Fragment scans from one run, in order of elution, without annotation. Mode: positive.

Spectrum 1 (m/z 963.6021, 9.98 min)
Large (above 40% of base peak): m/z 961.5854 963.6000
Small (below 10%): m/z 263.2413 307.2645 337.2705 539.3323 681.3494 793.5453

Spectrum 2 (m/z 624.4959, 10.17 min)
Large (above 40% of base peak): m/z 622.0291
Medium (10-40%): m/z 540.0059
Small (below 10%): m/z 393.9708 413.9773 415.9726 455.9881 475.9943 477.9896 541.0096 558.0170

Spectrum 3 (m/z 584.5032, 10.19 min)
Large (above 40% of base peak): m/z 306.2794
Medium (10-40%): m/z 304.2633 307.2822 322.2763 324.2898 558.0162
Small (below 10%): m/z 93.0732 95.0871 109.1002 147.1167 149.1306 151.1437 161.1310 163.1489 243.2169 245.2267 261.2213 263.2338 305.2674 308.2805 323.2796 325.2930 393.9773 413.9845 455.9907 475.9975 559.0167 584.5073

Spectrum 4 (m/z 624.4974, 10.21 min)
Large (above 40% of base peak): m/z 622.0293
Medium (10-40%): m/z 540.0065
Small (below 10%): m/z 393.9704 413.9771 415.9728 455.9877 475.9942 477.9891 541.0095 558.0164

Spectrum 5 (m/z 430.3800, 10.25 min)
Large (above 40% of base peak): m/z 165.0910
Medium (10-40%): m/z 164.0833 166.0947 430.3812
Small (below 10%): m/z 121.0632 135.0860 136.0872 137.0947 149.0961 151.0740 152.0827 163.1122 167.0704 177.0914 179.1060 191.1053 197.0099 203.1070 205.1223 206.1255

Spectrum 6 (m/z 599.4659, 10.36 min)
Large (above 40% of base peak): m/z 306.2785 599.4657
Medium (10-40%): m/z 307.2814 319.2231 320.2572 324.2914
Small (below 10%): m/z 151.1121 277.2222 317.1986 338.2728 558.0196 597.4859

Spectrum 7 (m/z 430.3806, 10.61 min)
Large (above 40% of base peak): m/z 165.0909
Medium (10-40%): m/z 151.0747 164.0829 166.0945 167.0699 205.1216 430.3818
Small (below 10%): m/z 136.0881 137.0596 137.0960 139.0758 149.0970 163.1116 165.0581 175.1126 177.0903 179.0704 179.1065 187.1118 189.0906 191.1081 193.0860 203.1073 206.1274 207.1012 217.1217 219.1381 235.1319

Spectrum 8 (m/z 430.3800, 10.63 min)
Large (above 40% of base peak): m/z 165.0909
Medium (10-40%): m/z 164.0831 166.0942 167.0703 205.1213 430.3807
Small (below 10%): m/z 95.0855 136.0867 137.0586 137.0960 139.0766 149.0955 151.0747 161.0605 163.1113 165.0585 175.1127 177.0912 179.0706 179.1084 187.1084 191.1062 193.0872 203.1059 206.1241 207.1020 219.1370 233.1542

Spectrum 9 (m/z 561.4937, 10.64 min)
Large (above 40% of base peak): m/z 262.2529
Medium (10-40%): m/z 263.2561 280.2640
Small (below 10%): m/z 93.0716 94.0652 95.0859 109.0992 119.0849 121.0995 123.1145 133.1001 135.1149 149.1293 193.1977 245.2262 250.2515 251.2565 264.2599 279.2339 281.2684 282.2800 310.3089 524.4841 542.4965 543.4957

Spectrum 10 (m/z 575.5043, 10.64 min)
Large (above 40% of base peak): m/z 320.2581
Medium (10-40%): m/z 240.1953 279.2306 282.2791 321.2594 338.2709 572.0286 575.5046
Small (below 10%): m/z 121.0981 137.1310 179.1443 222.1909 264.2682 277.2219 283.2805 296.2589 300.2904 310.3176 339.2830 490.0182 573.0400

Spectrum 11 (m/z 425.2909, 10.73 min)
Large (above 40% of base peak): m/z 165.0905
Medium (10-40%): m/z 149.0979 163.1113 177.0907 191.1065 205.1225
Small (below 10%): m/z 81.0703 107.0885 121.0651 135.0790 137.0963 139.0747 159.1105 164.0831 175.1133 177.1236 189.1306 190.0981 201.1261 203.1079 215.1472 219.1384 233.1518 247.1693 261.1826 275.1973 303.2311 317.2491

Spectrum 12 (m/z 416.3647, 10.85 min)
Large (above 40% of base peak): m/z 150.0676 151.0748
Medium (10-40%): m/z 152.0804 191.1066 416.3660
Small (below 10%): m/z 95.0838 107.0499 122.0721 123.0810 124.0855 135.0807 137.0624 138.0641 149.0966 163.0744 163.1108 164.0815 165.0892 173.0960 177.0913 192.1116 205.1253

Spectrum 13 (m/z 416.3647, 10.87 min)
Large (above 40% of base peak): m/z 150.0682 151.0741
Medium (10-40%): m/z 152.0775 177.0922 191.1062 416.3641
Small (below 10%): m/z 122.0730 123.0833 137.0588 149.0228 153.0568 163.0768

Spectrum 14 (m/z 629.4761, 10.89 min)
Large (above 40% of base peak): m/z 629.4757
Medium (10-40%): m/z 317.2087
Small (below 10%): m/z 318.2116 339.2849 373.2362 615.5070 627.5164

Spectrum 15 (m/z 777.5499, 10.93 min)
Large (above 40% of base peak): m/z 777.5491
Small (below 10%): m/z 184.0746 239.2402 263.2466 307.2638 337.2755

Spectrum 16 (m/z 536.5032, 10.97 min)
Large (above 40% of base peak): m/z 262.2532
Medium (10-40%): m/z 250.2548 263.2560 280.2652 282.2791
Small (below 10%): m/z 264.2728 281.2656 299.3062 336.8022 354.8112 381.7966 426.7973 471.7932 489.8072 518.5049

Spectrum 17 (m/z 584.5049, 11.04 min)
Large (above 40% of base peak): m/z 282.2796 304.2632 306.2789 564.5356
Medium (10-40%): m/z 264.2686 265.2538 300.2894 301.2141 305.2682 307.2824 318.2998 322.2746 324.2888 558.0158 565.5394
Small (below 10%): m/z 95.0851 109.1003 135.1161 283.2831 301.2951 319.3011 323.2777 325.2910 455.9934 475.9919 546.5297 559.0164 582.5469

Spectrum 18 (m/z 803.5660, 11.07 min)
Large (above 40% of base peak): m/z 803.5655
Small (below 10%): m/z 307.2574

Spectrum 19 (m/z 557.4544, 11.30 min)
Large (above 40% of base peak): m/z 557.4539
Medium (10-40%): m/z 280.2653 306.2778
Small (below 10%): m/z 277.2174 281.2654 282.2846 298.2789 303.2301 306.2237 307.2838 324.2899 538.4575

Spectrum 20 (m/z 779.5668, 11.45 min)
Large (above 40% of base peak): m/z 779.5638
Small (below 10%): m/z 383.2801 613.4721

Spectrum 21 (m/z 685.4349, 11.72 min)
Large (above 40% of base peak): m/z 685.4343
Small (below 10%): m/z 115.9685

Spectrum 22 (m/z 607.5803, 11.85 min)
Large (above 40% of base peak): m/z 306.2802 324.2921
Medium (10-40%): m/z 307.2828 308.2952 325.2939 326.3078 328.2633
Small (below 10%): m/z 282.2779 300.2878 303.2217 309.3010 327.3153 329.2584 330.2722 601.9845 604.5079

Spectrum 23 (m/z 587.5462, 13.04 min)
Large (above 40% of base peak): m/z 587.5486
Small (below 10%): m/z 558.0123

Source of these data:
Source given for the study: food metagenome
Instrument: maXis
Preparation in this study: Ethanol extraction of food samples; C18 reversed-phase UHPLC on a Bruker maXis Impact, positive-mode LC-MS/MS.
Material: semolina flour
Method: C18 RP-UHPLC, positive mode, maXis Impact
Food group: Wheat_rolled_cooked_NS_as_to_fat_added_in_cooking
Extract: ethanol
Dataset: GFOP - Food - Plate15 grain
MassIVE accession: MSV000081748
